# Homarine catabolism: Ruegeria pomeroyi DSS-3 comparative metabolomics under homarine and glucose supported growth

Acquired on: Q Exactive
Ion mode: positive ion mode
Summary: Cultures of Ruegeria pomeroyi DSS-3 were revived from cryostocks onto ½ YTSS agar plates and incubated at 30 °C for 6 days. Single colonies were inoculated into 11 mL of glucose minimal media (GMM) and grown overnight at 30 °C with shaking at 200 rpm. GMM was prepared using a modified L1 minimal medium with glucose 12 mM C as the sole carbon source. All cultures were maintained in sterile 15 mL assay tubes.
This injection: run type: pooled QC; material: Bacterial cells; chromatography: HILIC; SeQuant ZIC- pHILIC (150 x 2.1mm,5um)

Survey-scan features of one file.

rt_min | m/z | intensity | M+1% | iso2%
6.71 | 139.0502 | 3.4e4 | - | -
6.73 | 183.0740 | 2.2e4 | - | -
6.74 | 128.0819 | 2.0e5 | - | -
6.74 | 99.0557 | 1.9e5 | - | -
6.74 | 152.0818 | 1.9e5 | - | -
6.74 | 150.1026 | 1.8e5 | - | -
6.74 | 125.0711 | 1.8e5 | - | -
6.74 | 169.1083 | 1.8e5 | - | -
6.74 | 156.0768 | 1.8e5 | - | -
6.74 | 114.0664 | 1.7e5 | - | -
6.74 | 100.0510 | 1.5e5 | - | -
6.74 | 168.1131 | 1.5e5 | - | -
6.74 | 138.0662 | 1.5e5 | - | -
6.74 | 200.1336 | 1.3e5 | - | -
6.74 | 108.0560 | 1.2e5 | - | -
6.74 | 99.0921 | 1.2e5 | - | -
6.74 | 139.0866 | 9.9e4 | - | -
6.74 | 206.1033 | 9.9e4 | - | -
6.74 | 69.0454 | 9.2e4 | - | -
6.74 | 176.0927 | 9.1e4 | - | -
6.74 | 129.0660 | 9.1e4 | - | -
6.74 | 109.0763 | 8.2e4 | - | -
6.74 | 172.1085 | 7.8e4 | - | -
6.74 | 156.1132 | 7.6e4 | - | -
6.74 | 157.0972 | 7.4e4 | - | -
6.74 | 138.0550 | 7.3e4 | - | -
6.74 | 182.1038 | 7.1e4 | - | -
6.74 | 130.0612 | 6.7e4 | - | -
6.74 | 204.1240 | 6.6e4 | - | -
6.74 | 195.0878 | 6.2e4 | - | -
6.74 | 233.1135 | 5.5e4 | - | -
6.74 | 96.0561 | 5.0e4 | - | -
6.74 | 127.0736 | 4.9e4 | - | -
6.74 | 117.1025 | 4.5e4 | - | -
6.74 | 103.0506 | 4.3e4 | - | -
6.74 | 114.0553 | 3.8e4 | - | -
6.74 | 194.1288 | 1.7e4 | - | -
6.76 | 194.0673 | 2.0e4 | - | -
6.76 | 162.0954 | 1.9e4 | - | -
6.78 | 132.1020 | 1.0e5 | - | -
